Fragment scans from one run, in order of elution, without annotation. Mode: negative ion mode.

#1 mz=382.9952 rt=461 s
mass/charge	rel. int.
78.9589	100
96.0082	53
111.0118	13
113.0299	13
155.0499	40
168.0235	13
178.8889	26
210.9950	13
211.0114	13
243.0280	40

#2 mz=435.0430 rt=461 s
mass/charge	rel. int.
78.9614	35
85.0257	4
96.9688	18
128.0310	11
138.9779	7
143.0508	7
175.0290	11
179.0580	7
211.0032	23
254.9760	35
280.0166	7
300.0428	7
301.0562	7
323.0271	100
324.0254	7
355.0803	88
356.0952	7
435.0463	64

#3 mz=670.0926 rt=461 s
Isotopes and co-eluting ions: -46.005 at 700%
mass/charge	rel. int.
96.9688	3
150.0363	3
158.9265	3
229.0088	3
300.0404	3
300.0574	9
304.9746	6
304.9893	3
323.0220	100
324.0305	9
344.0389	9
346.0330	6
346.0487	14
362.0514	9
423.9980	9
442.0082	21
442.0319	14
588.0507	23

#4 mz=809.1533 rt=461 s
mass/charge	rel. int.
323.0170	8
345.0457	2
346.0461	2
346.0617	2
384.9933	4
402.9873	2
424.0153	2
442.0053	2
463.1499	2
485.1072	4
503.1161	2
565.0751	2
588.0678	4
598.0631	2
606.0792	4
809.1498	100

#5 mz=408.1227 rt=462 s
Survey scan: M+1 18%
mass/charge	rel. int.
71.0149	3
78.9589	100
86.0223	3
88.0410	5
96.9688	32
98.0191	5
98.0260	3
115.0028	16
132.0286	5
138.9796	3
154.0594	6
155.0446	3
166.0639	3
170.0458	3
172.0673	5
173.0622	5
246.0735	5
288.0824	37

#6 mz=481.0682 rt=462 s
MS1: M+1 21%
mass/charge	rel. int.
78.9577	16
96.9674	12
134.0496	12
143.0424	16
143.0525	28
160.0054	12
176.0026	12
179.0468	12
210.0878	12
225.0497	20
253.0478	31
254.0771	24
271.0580	12
272.0954	37
300.0501	33
304.0576	12
306.0725	100
323.0195	12

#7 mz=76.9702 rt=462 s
mass/charge	rel. int.
59.9663	100
76.9688	33

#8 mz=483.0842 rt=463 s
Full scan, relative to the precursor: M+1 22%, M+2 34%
mass/charge	rel. int.
78.9589	10
96.9688	14
100.0382	35
105.9961	10
128.0341	17
143.0457	10
160.0071	10
175.0234	10
178.0160	42
197.0560	14
225.0096	37
243.0279	14
254.0748	14
272.0930	38
304.0624	100
306.0798	17
313.0465	14
446.1031	17

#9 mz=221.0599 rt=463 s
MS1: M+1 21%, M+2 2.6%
mass/charge	rel. int.
78.9576	100
87.0130	75
111.0117	75
134.0235	50

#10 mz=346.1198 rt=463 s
mass/charge	rel. int.
62.9669	2
78.9589	100
88.0384	3
96.9688	33
128.0341	14
134.0463	10
150.9775	4
155.0848	6
192.9922	4
199.0711	13
211.0032	4
259.0216	2

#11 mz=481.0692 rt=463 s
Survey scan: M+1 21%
mass/charge	rel. int.
78.9601	15
96.9674	10
99.0582	10
128.0325	10
134.0414	10
143.0441	15
143.0558	15
165.0677	15
168.9847	19
225.0476	15
253.0455	27
254.0748	24
254.0837	15
271.0533	19
272.0884	35
300.0476	65
304.0550	19
306.0699	100

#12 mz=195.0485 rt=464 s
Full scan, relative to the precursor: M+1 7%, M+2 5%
mass/charge	rel. int.
71.0114	33
75.0128	100
78.9564	33
99.0079	33
159.0063	33
176.8929	67
176.9060	67

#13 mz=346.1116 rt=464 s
mass/charge	rel. int.
78.9589	100
96.9688	26
128.0342	14
134.0480	17
138.9779	2
150.9844	3
155.0831	4
199.0771	13
211.0032	2

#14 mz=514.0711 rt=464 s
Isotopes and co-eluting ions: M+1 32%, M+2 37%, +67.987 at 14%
mass/charge	rel. int.
78.9577	6
105.9990	6
128.0342	17
143.0508	20
160.0036	6
168.9939	6
175.0160	6
179.0468	9
185.0547	6
197.0561	6
210.0898	9
254.0793	12
272.0885	100
286.0517	6
300.0501	6
304.0576	40
338.0396	15
463.1650	9

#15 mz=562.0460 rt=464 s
mass/charge	rel. int.
78.9564	19
96.9674	85
143.0508	10
158.9265	24
215.0701	19
241.0038	90
254.0793	10
288.0729	10
300.0648	10
304.0649	14
306.0799	24
320.0263	32
320.9721	24
323.0321	14
338.9910	100
381.9885	14
447.9958	19
562.0397	90

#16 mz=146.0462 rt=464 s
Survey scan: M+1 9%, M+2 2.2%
mass/charge	rel. int.
102.0566	100

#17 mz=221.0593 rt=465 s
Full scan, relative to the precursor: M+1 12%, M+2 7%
mass/charge	rel. int.
78.9602	100
134.0252	25

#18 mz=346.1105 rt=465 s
mass/charge	rel. int.
78.9602	100
88.0450	3
96.9688	25
128.0342	10
134.0447	13
150.9758	3
155.0849	4
199.0711	12

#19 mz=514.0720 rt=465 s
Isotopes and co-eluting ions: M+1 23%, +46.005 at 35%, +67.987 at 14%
mass/charge	rel. int.
74.0097	2
78.9589	5
96.9688	7
100.0045	5
105.9990	7
128.0358	7
143.0508	14
168.9902	5
179.0430	10
197.0501	5
210.0857	5
220.8996	5
254.0748	15
272.0885	100
300.0477	5
304.0600	39
323.0372	28
338.0422	25

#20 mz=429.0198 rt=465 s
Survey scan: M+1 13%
mass/charge	rel. int.
59.0136	6
78.9551	40
96.0109	3
96.9701	93
127.0470	3
128.0229	3
128.0341	3
136.9593	3
145.0728	3
146.0493	6
150.9705	3
158.9193	3
160.9255	3
168.9937	100
178.8756	3
199.1027	3
225.0917	3
259.0192	42

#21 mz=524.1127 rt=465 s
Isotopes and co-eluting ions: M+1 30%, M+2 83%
mass/charge	rel. int.
96.9687	14
128.0341	14
143.0457	14
160.0106	14
168.9828	14
175.0252	14
185.0449	14
185.0583	14
210.0896	14
254.0814	28
272.0929	51
288.0679	14
293.9766	21
300.0450	14
304.0671	51
306.0722	100
346.0432	14
346.0771	14

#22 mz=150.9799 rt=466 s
mass/charge	rel. int.
78.9601	100

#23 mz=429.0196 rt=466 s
mass/charge	rel. int.
59.0104	2
78.9613	62
96.9715	100
101.0201	2
113.0238	2
127.0486	2
130.0596	2
135.0470	2
136.9642	2
150.9791	2
154.9763	2
168.9882	97
174.9415	6
174.9508	4
183.9437	2
229.0087	2
241.0189	4
259.0192	60

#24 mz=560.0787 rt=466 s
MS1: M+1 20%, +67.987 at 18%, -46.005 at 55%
mass/charge	rel. int.
78.9613	8
96.9701	20
168.9937	3
199.0016	5
259.0282	23
300.0475	100
301.0511	3
542.2134	3

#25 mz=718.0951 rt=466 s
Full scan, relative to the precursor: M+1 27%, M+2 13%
mass/charge	rel. int.
96.9646	2
150.9826	4
155.0480	2
259.0169	1
305.0946	2
306.0771	1
323.0142	1
337.0377	1
338.0471	2
346.0641	6
371.0199	29
372.0301	1
408.0036	4
426.0312	1
498.0417	6
652.0805	4
715.8354	2
718.0966	100

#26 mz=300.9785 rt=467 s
mass/charge	rel. int.
74.0254	4
78.9589	100
96.9702	19
150.9774	5
174.9453	4
282.9704	4

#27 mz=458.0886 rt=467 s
mass/charge	rel. int.
57.9766	26
74.0290	65
78.9564	52
96.9688	65
105.9961	26
109.0412	26
111.0191	26
120.0153	26
123.0530	52
153.0373	26
155.0480	65
171.0458	52
183.0378	100
185.0546	52
215.0680	39
217.0321	74
305.1021	39
337.0636	39

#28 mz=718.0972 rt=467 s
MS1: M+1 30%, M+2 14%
mass/charge	rel. int.
96.9702	5
214.0718	6
259.0261	6
300.0403	3
312.0478	8
338.0498	3
346.0616	8
352.1420	3
371.0336	20
380.1150	3
408.0350	3
426.0198	5
426.0343	3
458.0924	3
498.0325	3
498.0576	6
659.1108	11
718.0932	100

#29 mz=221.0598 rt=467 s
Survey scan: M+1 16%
mass/charge	rel. int.
78.9576	50
120.0123	100
134.0284	100

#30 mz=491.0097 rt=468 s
mass/charge	rel. int.
78.9589	100
96.9702	12
111.0177	3
158.9229	3
166.9741	45
167.9797	3
210.9929	4
243.0279	3
259.0238	4
272.9583	3
280.0189	3
282.0399	3
282.9704	4
300.0500	15
323.0295	39
402.9928	4

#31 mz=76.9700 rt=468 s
mass/charge	rel. int.
59.9717	100

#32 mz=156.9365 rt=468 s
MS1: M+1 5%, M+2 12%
mass/charge	rel. int.
59.0158	100
76.9713	15
78.9614	45
138.9331	15

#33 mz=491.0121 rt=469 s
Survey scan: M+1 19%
mass/charge	rel. int.
78.9589	100
96.9702	8
111.0221	4
128.0468	4
145.0644	4
158.9229	6
158.9335	4
166.9759	75
211.0011	6
259.0192	4
280.0235	4
323.0269	99
324.0277	4
325.1239	4
328.0466	4
329.0221	8
402.9927	8
408.0094	4

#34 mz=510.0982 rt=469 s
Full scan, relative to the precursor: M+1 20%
mass/charge	rel. int.
78.9576	46
96.9632	23
97.0352	11
128.0309	34
143.0440	23
166.9723	34
171.0403	23
175.0141	23
177.0312	23
197.0520	23
254.0769	57
272.0767	34
272.0906	100
304.0525	97
306.0699	68
323.0294	72
329.0297	23
449.9963	23

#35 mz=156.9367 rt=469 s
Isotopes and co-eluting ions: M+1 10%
mass/charge	rel. int.
59.0125	100
78.9614	53
138.9281	40

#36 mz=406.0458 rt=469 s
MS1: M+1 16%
mass/charge	rel. int.
78.9589	100
96.9674	27
148.9659	7
158.0473	7
166.9777	20
174.0655	7
174.9806	7
187.0632	7
187.0882	13
216.0726	7
218.0912	20
227.9892	7
228.0104	27
230.0156	7
230.0966	78
231.1037	7
252.9382	7
274.0806	20

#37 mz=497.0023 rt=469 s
mass/charge	rel. int.
78.9589	58
96.9660	24
128.0373	4
148.9659	4
158.9265	5
166.9759	47
176.9377	4
185.0565	11
197.0579	7
231.0396	12
272.0860	4
300.0548	14
304.0574	4
329.0144	100
330.0270	4

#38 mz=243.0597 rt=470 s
mass/charge	rel. int.
78.9613	100
96.9674	11
96.9743	6
113.0403	11

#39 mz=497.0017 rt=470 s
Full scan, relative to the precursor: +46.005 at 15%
mass/charge	rel. int.
78.9601	43
96.9715	34
109.0411	5
128.0325	3
166.9741	47
169.0467	3
176.9358	3
185.0526	19
197.0599	8
226.9359	3
231.0375	7
267.0108	5
295.0255	5
304.0574	3
329.0220	100

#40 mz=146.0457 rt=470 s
mass/charge	rel. int.
78.9576	100
102.0551	100

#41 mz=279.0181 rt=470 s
mass/charge	rel. int.
62.9657	5
78.9589	100
80.9654	10
88.0397	2
101.0710	7
102.0580	5
109.0367	2
109.0455	7
109.0690	12
115.0058	2
127.0534	12
145.0627	10
146.0476	10
153.0546	15
155.0777	2
166.9741	10
199.0750	2
208.9243	2

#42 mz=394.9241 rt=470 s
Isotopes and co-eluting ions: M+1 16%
mass/charge	rel. int.
59.0168	5
78.9576	100
96.9688	3
136.9659	3
143.0423	3
148.9641	13
156.9328	5
158.9229	11
166.9759	17
176.9414	3
208.9283	40
218.8908	3
226.9465	22
250.9420	11
278.9312	3
288.8937	11
288.9056	3
312.9494	8

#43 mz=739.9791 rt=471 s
mass/charge	rel. int.
290.9632	6
294.9338	3
391.6746	3
392.8740	6
392.9158	100
393.7407	3
393.9192	3
426.0138	47
447.9747	3
472.8677	3
528.2096	3
604.8963	3
629.0650	6
629.0967	3
718.0403	3
718.0892	3
718.1909	3
739.9683	13

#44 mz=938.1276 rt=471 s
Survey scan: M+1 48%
mass/charge	rel. int.
392.9186	9
414.8926	4
426.0284	13
609.0505	13
609.0713	9
761.9196	4
918.4248	4
938.1176	100

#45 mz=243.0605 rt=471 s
mass/charge	rel. int.
78.9626	100
96.9633	6
156.0101	12

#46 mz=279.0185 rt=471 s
mass/charge	rel. int.
78.9589	100
80.9655	5
109.0676	19
153.0564	19

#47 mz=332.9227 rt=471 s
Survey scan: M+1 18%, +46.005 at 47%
mass/charge	rel. int.
74.0206	5
78.9589	69
96.9702	100
100.0073	10
109.0441	32
123.0546	10
128.0326	10
129.0378	10
141.0679	20
142.0660	10
152.9973	10
153.0738	10
167.0414	10
185.0527	15
186.0518	10
211.0032	10
241.0125	10
314.9164	10

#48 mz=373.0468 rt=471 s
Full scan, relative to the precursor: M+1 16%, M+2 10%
mass/charge	rel. int.
59.0147	13
78.9614	100
96.9716	46
112.9373	6
122.0575	6
128.0358	19
145.0577	6
166.9724	13
174.9788	6
205.0370	13
241.0801	6
275.0726	6
339.0504	6

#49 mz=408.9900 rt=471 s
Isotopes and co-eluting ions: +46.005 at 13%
mass/charge	rel. int.
78.9589	100
96.9702	65
128.0373	13
148.9574	26
158.9301	39
176.9397	39
197.0600	13
292.9947	13
311.0088	52
311.0187	13
329.0299	13

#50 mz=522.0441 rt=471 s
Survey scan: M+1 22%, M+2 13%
mass/charge	rel. int.
78.9626	54
96.9688	22
158.9230	22
166.9760	22
192.9902	22
254.9468	67
254.9625	11
272.9421	22
272.9606	32
289.0276	11
290.9562	22
290.9778	11
291.9685	22
328.0417	54
344.0180	22
408.0096	100
426.0286	54
522.0469	97

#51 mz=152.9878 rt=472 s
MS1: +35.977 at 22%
mass/charge	rel. int.
80.9630	100

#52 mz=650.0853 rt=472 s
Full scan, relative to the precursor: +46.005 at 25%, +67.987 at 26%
mass/charge	rel. int.
78.9576	18
96.9730	9
111.0162	9
158.9212	9
166.9760	45
252.9763	9
254.0703	9
290.9658	27
304.0600	27
306.0774	73
338.0525	18
384.9712	36
396.1228	18
402.9929	97
482.0975	100
570.1234	18
576.9950	36
577.0254	36

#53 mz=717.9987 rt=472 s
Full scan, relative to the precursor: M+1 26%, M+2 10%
mass/charge	rel. int.
134.0431	2
166.9760	2
254.0771	2
259.0103	2
273.0489	2
290.9586	2
306.0749	4
328.0493	2
371.0228	7
402.9929	4
403.0070	4
408.0039	2
424.6810	2
426.0170	100
426.9891	2
445.0740	2
482.0944	7
482.1191	2

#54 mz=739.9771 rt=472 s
mass/charge	rel. int.
158.9212	3
290.9586	3
290.9778	6
371.0309	3
391.6804	3
392.8687	3
392.9132	100
393.9166	9
426.0257	37
447.9928	3
448.0225	3
527.9645	6
570.1200	3
642.8778	3
739.9763	9

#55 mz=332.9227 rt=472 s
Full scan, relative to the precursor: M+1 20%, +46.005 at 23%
mass/charge	rel. int.
62.9647	5
78.9576	100
82.0272	5
96.9605	9
96.9730	28
123.0561	5
128.0341	19
129.0378	9
141.0679	19
142.0626	9
152.9921	5
185.0508	5
186.0595	19
218.8888	5
236.9051	5
241.0059	9
314.9188	14
332.9180	9

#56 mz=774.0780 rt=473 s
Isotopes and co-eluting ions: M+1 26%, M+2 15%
mass/charge	rel. int.
78.9576	3
290.9657	86
304.0526	3
306.0724	6
482.1036	100
483.0945	5
774.0730	8

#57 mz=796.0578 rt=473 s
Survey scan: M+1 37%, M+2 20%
mass/charge	rel. int.
290.9609	14
306.0773	3
312.9445	100
482.1036	14
483.0914	3
504.0430	3
504.0809	13
504.1093	4
584.0435	7
584.0707	3
774.0456	3
796.0569	37

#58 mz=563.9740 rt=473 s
mass/charge	rel. int.
78.9589	12
96.9743	7
111.0236	5
158.9265	2
192.9922	5
211.0011	5
241.0125	12
259.0284	5
272.0003	5
272.9467	5
290.9681	80
291.9589	5
320.9745	10
320.9872	5
323.0270	100
324.0329	5
384.9850	7
402.9956	7

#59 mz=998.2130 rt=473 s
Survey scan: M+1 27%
mass/charge	rel. int.
96.9660	6
211.0032	6
241.0038	6
259.0284	6
272.0003	6
290.9657	100
323.0245	44
332.9052	6
384.9822	6
402.9759	6
565.0149	13
998.2143	92

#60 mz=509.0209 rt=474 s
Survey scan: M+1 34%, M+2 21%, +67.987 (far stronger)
mass/charge	rel. int.
78.9601	26
96.9674	10
158.9158	5
166.9777	10
176.9321	5
184.9839	100
259.0215	5
290.9537	5
290.9705	5
298.9533	5
312.9420	10
323.0219	21
329.0145	10
392.9744	5
403.0069	10
410.9752	5
427.0325	5
448.9925	16

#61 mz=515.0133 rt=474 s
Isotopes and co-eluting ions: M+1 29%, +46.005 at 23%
mass/charge	rel. int.
78.9589	34
96.9688	23
111.0250	9
166.9741	9
184.9839	100
185.0508	9
197.0540	9
254.0815	9
288.0656	14
305.0211	9
306.0748	23
323.0194	23
329.0247	55
383.1262	9
384.9876	9
401.1276	9
417.1080	19
435.1253	40

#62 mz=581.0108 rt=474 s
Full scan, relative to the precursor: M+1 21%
mass/charge	rel. int.
78.9576	9
96.9591	3
96.9715	9
98.9547	3
184.9800	3
241.0015	6
289.0299	17
290.9681	100
304.0697	9
306.0625	6
306.0797	6
323.0269	9
329.0170	9
338.9831	9
403.0012	9
404.9923	6
435.1253	9
563.0259	6

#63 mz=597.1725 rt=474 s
mass/charge	rel. int.
78.9539	20
96.9660	20
158.9212	40
174.9751	20
176.9340	20
272.0837	20
272.9373	40
272.9559	40
290.9657	100
291.9636	20
312.9544	40
323.0244	40
329.0145	20
339.0943	20
349.1582	20
384.9656	20
450.1067	80
481.0120	40

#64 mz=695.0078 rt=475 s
mass/charge	rel. int.
305.0187	4
402.9899	100
404.0004	3

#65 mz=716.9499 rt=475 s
mass/charge	rel. int.
158.9212	4
290.9633	4
312.9544	4
391.6858	7
392.9048	88
393.9193	4
393.9388	4
401.7244	4
402.9843	100
403.9948	11
424.9705	11
426.0139	29
472.8708	7
504.9298	4
716.9452	24

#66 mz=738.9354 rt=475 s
mass/charge	rel. int.
312.9370	4
323.0194	11
392.9131	19
402.9956	63
406.9543	4
414.8927	20
426.0081	7
426.0371	11
494.8422	11
494.8641	15
494.8797	7
526.9220	19
640.9552	15
720.8860	4
720.9238	4
738.9368	100

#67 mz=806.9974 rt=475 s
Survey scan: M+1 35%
mass/charge	rel. int.
402.9956	100
482.9616	4
806.9965	4

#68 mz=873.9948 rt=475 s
mass/charge	rel. int.
78.9564	8
166.9705	17
166.9868	4
305.0211	4
389.0428	4
401.7385	4
402.9871	100
403.9834	4
426.0342	4
482.9369	8
526.9220	34
527.9547	4
549.9200	8
549.9529	13
629.9113	8
786.1960	13
786.2276	8
856.8777	8

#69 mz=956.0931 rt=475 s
mass/charge	rel. int.
166.9814	3
289.0323	3
290.9681	5
402.9758	3
549.9365	3
606.8956	3
611.0150	3
611.0358	5
620.9750	3
626.8820	3
626.9207	3
664.8699	5
672.9850	3
744.8077	3
805.0418	3
920.7985	3
953.0461	3
956.0807	100

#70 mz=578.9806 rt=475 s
mass/charge	rel. int.
96.9756	10
111.0235	10
158.9228	14
208.9912	10
254.9892	14
272.9557	10
305.0184	17
305.0332	10
323.0317	25
324.0276	10
325.0350	14
384.9873	29
386.9943	14
402.9953	100
404.0085	10
404.9977	20
576.9977	31
577.0383	14

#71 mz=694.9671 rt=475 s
mass/charge	rel. int.
158.9263	2
290.9583	2
305.0184	2
402.9924	100
403.9888	2
620.0400	4

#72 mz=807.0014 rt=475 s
mass/charge	rel. int.
402.9953	100
482.9643	5

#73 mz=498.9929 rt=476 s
mass/charge	rel. int.
78.9576	22
96.9715	30
111.0190	15
158.9228	66
174.9768	15
254.9533	77
255.0744	15
272.9510	30
273.0973	15
290.9679	15
305.0209	22
306.0820	15
307.0685	15
307.0932	15
329.0168	22
331.0001	15
384.9846	72
402.9896	100

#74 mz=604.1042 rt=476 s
mass/charge	rel. int.
78.9551	11
96.9701	11
150.0413	16
158.9210	21
158.9334	16
272.9510	16
290.9631	11
312.9467	57
320.9818	38
344.0411	81
362.0510	45
380.0078	32
380.0298	16
392.9044	16
402.9953	38
423.9975	71
442.0166	100
545.1652	21

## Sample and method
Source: Homo sapiens
Mass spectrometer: ABI Sciex 6600 TripleTOF
Study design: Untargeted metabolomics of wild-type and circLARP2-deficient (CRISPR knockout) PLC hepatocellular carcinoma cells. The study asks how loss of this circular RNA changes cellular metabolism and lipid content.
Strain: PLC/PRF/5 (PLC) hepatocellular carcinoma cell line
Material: Cultured cells
Genotype: circLARP2 knockout
Sample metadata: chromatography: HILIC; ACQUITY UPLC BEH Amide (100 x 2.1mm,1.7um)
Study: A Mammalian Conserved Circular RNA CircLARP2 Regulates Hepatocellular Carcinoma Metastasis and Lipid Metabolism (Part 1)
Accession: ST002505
